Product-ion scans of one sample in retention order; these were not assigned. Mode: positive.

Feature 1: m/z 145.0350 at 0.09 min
[84.9597, 23] [97.0076, 9] [121.9661, 13] [122.0190, 100] [126.9550, 3]

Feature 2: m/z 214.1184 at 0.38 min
[55.0547, 11] [70.0654, 27] [72.0812, 7] [82.0651, 70] [83.0494, 3] [84.0808, 11] [87.0441, 6] [95.0605, 3] [96.0810, 3] [100.0757, 4] [101.0594, 13] [110.0714, 3] [113.0824, 8] [114.0660, 26] [115.0505, 7] [116.0705, 3] [123.0916, 4] [125.0710, 7] [126.0916, 3] [128.0819, 4] [153.1018, 4] [155.0816, 4] [168.0660, 9] [168.1139, 6] [195.1113, 8] [195.1265, 18] [196.1078, 54] [214.1201, 100]

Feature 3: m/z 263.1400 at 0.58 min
[55.0194, 6] [55.0548, 9] [57.9368, 6] [78.0244, 7] [83.1116, 5] [83.8700, 6] [101.0593, 8] [163.0859, 14] [164.0699, 7] [175.0555, 7] [182.1284, 13] [239.9595, 7] [263.1380, 100]

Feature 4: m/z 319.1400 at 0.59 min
[84.0808, 4] [115.0365, 7] [211.0873, 8] [227.0884, 100] [250.1637, 4] [301.1177, 17]

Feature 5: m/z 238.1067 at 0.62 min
[58.0656, 12] [84.0813, 8] [101.0598, 7] [103.8942, 5] [120.0813, 6] [132.0805, 41] [138.0916, 9] [170.9440, 7] [178.0853, 8] [192.1022, 36] [238.1046, 100]

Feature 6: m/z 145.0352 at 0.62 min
[84.9596, 21] [97.0075, 8] [121.9660, 10] [122.0190, 100]

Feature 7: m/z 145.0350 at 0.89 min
[84.9596, 21] [97.0075, 7] [118.0651, 19] [121.9662, 10] [122.0190, 100]

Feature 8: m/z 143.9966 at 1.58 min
[78.9971, 5] [84.9596, 100] [97.0074, 10] [102.9700, 12] [120.0233, 36] [121.9660, 5] [122.0189, 37]

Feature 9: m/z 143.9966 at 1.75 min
[84.9596, 100] [97.0076, 13] [102.9701, 16] [120.0234, 39] [121.9659, 8] [122.0189, 47]

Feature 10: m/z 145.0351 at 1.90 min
[84.9597, 17] [97.0075, 5] [121.9659, 16] [122.0190, 100]

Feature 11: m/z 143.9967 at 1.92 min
[78.9971, 5] [84.9596, 100] [97.0075, 16] [102.9701, 15] [120.0234, 46] [121.9661, 8] [122.0191, 45]

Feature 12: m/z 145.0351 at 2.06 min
[84.9596, 20] [97.0075, 7] [121.9660, 18] [122.0190, 100]

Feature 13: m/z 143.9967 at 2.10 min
[84.9597, 100] [97.0076, 13] [102.0129, 6] [102.9700, 13] [120.0233, 54] [120.9808, 5] [121.9660, 14] [122.0190, 57]

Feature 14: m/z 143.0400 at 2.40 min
[78.9972, 5] [84.9597, 61] [97.0075, 19] [102.0129, 10] [102.9698, 11] [120.0234, 100]

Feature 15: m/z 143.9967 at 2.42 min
[78.9970, 7] [84.9597, 100] [97.0075, 22] [102.0129, 3] [102.9702, 18] [120.0234, 67] [120.9804, 3] [121.9659, 23] [122.0190, 61]

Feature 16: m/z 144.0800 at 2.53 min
[84.9596, 91] [97.0075, 10] [102.9700, 16] [120.0233, 18] [121.9659, 28] [122.0190, 100] [144.0805, 52]

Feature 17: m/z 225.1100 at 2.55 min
[71.9047, 7] [84.0809, 10] [117.8614, 7] [126.0549, 14] [148.0606, 7] [190.1756, 7] [204.9911, 7] [225.1089, 100]

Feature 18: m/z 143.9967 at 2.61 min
[62.9293, 3] [84.9597, 100] [97.0075, 20] [102.0128, 7] [102.9701, 14] [120.0233, 56] [120.9804, 6] [121.9659, 23] [122.0190, 62]

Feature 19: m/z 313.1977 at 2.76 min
[116.0613, 3] [126.0543, 13] [171.9453, 3] [184.0597, 5] [187.9700, 4] [313.1967, 100]

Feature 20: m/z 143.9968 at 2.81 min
[60.9869, 3] [78.9971, 6] [84.9596, 100] [97.0074, 18] [102.0130, 10] [102.9701, 17] [120.0233, 75] [121.9659, 27] [122.0190, 76]

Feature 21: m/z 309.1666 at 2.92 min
[70.0653, 5] [84.0803, 5] [220.1066, 5] [222.2004, 5] [309.1653, 100]

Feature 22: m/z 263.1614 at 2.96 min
[70.0654, 4] [91.0546, 4] [94.9757, 5] [109.9920, 4] [263.1602, 100]

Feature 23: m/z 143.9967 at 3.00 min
[78.9972, 6] [79.0180, 8] [84.9596, 100] [97.0075, 22] [102.0129, 6] [102.9699, 16] [103.9555, 3] [120.0233, 69] [121.9659, 27] [122.0190, 82]

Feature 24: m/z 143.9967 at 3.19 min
[60.9867, 3] [62.9293, 4] [78.9970, 11] [84.9596, 100] [97.0074, 29] [102.0126, 7] [102.9700, 15] [103.9554, 7] [117.0694, 4] [120.0233, 80] [120.9809, 3] [121.9659, 44] [122.0190, 90]

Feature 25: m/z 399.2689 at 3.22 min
[60.0067, 9] [63.0911, 8] [399.2697, 100]

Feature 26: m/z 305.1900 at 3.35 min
[95.0853, 4] [108.0809, 3] [124.0751, 5] [138.0910, 13] [166.0862, 19] [180.1017, 100] [245.1647, 12] [305.1855, 3]

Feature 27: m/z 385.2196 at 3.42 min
[59.0606, 3] [64.9573, 3] [84.0810, 4] [90.9573, 3] [165.0909, 4] [233.1544, 4] [268.8346, 4] [339.0305, 5] [385.2189, 100]

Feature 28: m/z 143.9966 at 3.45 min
[62.9294, 6] [78.9970, 6] [79.0179, 7] [84.9597, 100] [97.0075, 24] [102.0128, 8] [102.9701, 13] [103.9553, 7] [120.0233, 70] [121.9660, 46] [122.0190, 82]

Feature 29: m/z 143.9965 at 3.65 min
[56.9651, 3] [60.9579, 4] [62.9293, 11] [78.9971, 8] [84.9596, 88] [97.0075, 23] [102.0124, 7] [102.9701, 13] [103.9553, 5] [104.0084, 3] [120.0234, 72] [121.9659, 53] [122.0190, 100]

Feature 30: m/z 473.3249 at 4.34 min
[95.0854, 26] [107.0852, 28] [109.1011, 26] [119.0854, 32] [121.1010, 31] [133.1009, 31] [135.1165, 13] [145.1010, 30] [147.1167, 37] [157.1010, 32] [159.1168, 32] [161.0962, 36] [161.1326, 28] [163.1485, 13] [173.1325, 35] [175.1120, 75] [175.1481, 26] [187.1475, 32] [201.1272, 79] [203.1795, 28] [221.1174, 29] [233.1532, 14] [247.1326, 58] [265.1430, 62] [409.3103, 13] [437.3056, 14] [455.3141, 32] [473.3295, 100]

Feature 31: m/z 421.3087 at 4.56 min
[67.0544, 5] [81.0698, 10] [95.0854, 7] [105.0695, 6] [119.0850, 5] [145.1012, 6] [149.1329, 6] [159.1170, 7] [161.1318, 7] [173.1333, 16] [175.1484, 9] [187.1476, 7] [191.1427, 6] [193.7741, 6] [197.1311, 5] [199.1476, 8] [201.1620, 6] [403.3002, 10] [411.0681, 6] [421.3044, 100]

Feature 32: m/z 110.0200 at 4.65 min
[67.0544, 12] [77.9989, 14] [81.0698, 5] [87.0040, 100] [96.0092, 9]

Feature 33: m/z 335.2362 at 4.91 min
[57.0416, 5] [93.0696, 7] [95.0855, 10] [107.0853, 14] [109.1008, 15] [119.0858, 10] [121.1008, 11] [135.1164, 10] [149.1329, 14] [157.1005, 13] [159.1169, 13] [173.1298, 7] [175.1476, 8] [211.1483, 9] [215.8223, 7] [239.1445, 7] [299.2374, 13] [317.2250, 15] [335.2337, 100]

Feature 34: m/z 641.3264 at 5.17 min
[61.0324, 4] [146.0896, 5] [151.1796, 5] [212.0663, 33] [224.0659, 100] [315.1676, 10] [337.1490, 69] [338.1534, 5] [349.1497, 8] [417.4966, 5] [527.1752, 5]

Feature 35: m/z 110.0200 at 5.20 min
[67.0545, 7] [77.9988, 14] [87.0039, 100] [96.0091, 7]

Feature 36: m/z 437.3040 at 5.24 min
[95.0854, 31] [107.0854, 14] [109.1012, 30] [119.0854, 37] [145.1006, 54] [147.1165, 27] [157.1013, 24] [159.1170, 35] [161.0955, 35] [161.1323, 42] [163.1478, 29] [171.1168, 25] [173.1322, 56] [175.1477, 31] [183.1170, 14] [185.1323, 100] [187.1481, 81] [189.1270, 35] [191.1426, 34] [199.1478, 34] [201.1633, 37] [215.1427, 14] [219.1742, 14] [231.1382, 21] [233.1534, 47] [391.2988, 38] [419.2949, 27] [437.3076, 72]

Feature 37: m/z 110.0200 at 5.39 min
[67.0544, 7] [77.9987, 15] [87.0039, 100] [96.0091, 9]

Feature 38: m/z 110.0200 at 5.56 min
[67.0546, 4] [72.9373, 3] [77.9988, 13] [87.0039, 100] [96.0090, 9]

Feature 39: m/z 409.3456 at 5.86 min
[81.0699, 48] [93.0697, 10] [95.0855, 66] [105.0696, 23] [107.0854, 42] [109.1010, 49] [119.0852, 52] [121.1009, 53] [123.1168, 11] [131.0858, 20] [133.1012, 40] [135.1164, 34] [145.1012, 32] [147.1167, 29] [149.1323, 37] [157.1012, 7] [159.1170, 36] [161.1322, 29] [173.1322, 34] [175.1480, 9] [177.1637, 21] [187.1484, 21] [189.1637, 30] [199.1485, 8] [201.1638, 40] [203.1792, 10] [215.1796, 20] [409.3490, 100]

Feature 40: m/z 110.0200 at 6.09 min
[67.0544, 8] [72.9372, 4] [77.9988, 12] [86.0061, 3] [87.0040, 100] [96.0091, 7]

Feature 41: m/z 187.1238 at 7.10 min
[70.9345, 4] [75.9375, 4] [84.8808, 4] [88.0212, 23] [122.9641, 9] [145.1009, 14] [187.1222, 100]

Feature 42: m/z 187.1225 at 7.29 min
[88.0215, 20] [122.9642, 14] [151.9499, 3] [187.1224, 100]

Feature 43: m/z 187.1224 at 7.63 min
[84.9593, 3] [85.9390, 3] [88.0214, 24] [122.9646, 15] [145.1015, 16] [187.1226, 100]

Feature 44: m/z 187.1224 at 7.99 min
[86.0187, 2] [88.0215, 17] [122.9641, 11] [145.1006, 4] [187.1224, 100]

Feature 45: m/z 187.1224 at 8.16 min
[85.1211, 2] [88.0212, 11] [122.9641, 12] [154.9543, 3] [187.1225, 100]

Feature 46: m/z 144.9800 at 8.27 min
[62.9294, 19] [103.9553, 12] [121.9659, 100] [144.9817, 4]

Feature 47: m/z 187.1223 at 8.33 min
[88.0215, 11] [103.9300, 1] [122.9640, 9] [187.1225, 100]

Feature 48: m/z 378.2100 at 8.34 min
[60.0324, 5] [128.1706, 6] [261.2065, 9] [295.0764, 7] [297.9619, 8] [307.2315, 7] [314.9398, 8] [333.1482, 12] [335.1660, 54] [337.1820, 100] [338.1854, 16] [346.2149, 9] [355.1928, 66] [356.1971, 9]

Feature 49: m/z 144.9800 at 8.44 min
[62.9294, 19] [103.9554, 13] [121.9659, 100] [144.9820, 4]

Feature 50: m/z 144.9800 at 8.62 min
[62.9294, 21] [103.9554, 15] [121.9659, 100] [144.9818, 4]

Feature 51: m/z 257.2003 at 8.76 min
[74.9887, 6] [87.9770, 11] [173.9889, 7] [229.8018, 6] [257.2009, 100]

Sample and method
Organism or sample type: Rattus norvegicus
Instrument: Q Exactive
Sample: method: C18 reverse phase, positive mode, Q Exactive; setting: site MI; extract: 50% MeOH; material: cecum
Data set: CMI - SEED - Cecum Metabolomics
Repository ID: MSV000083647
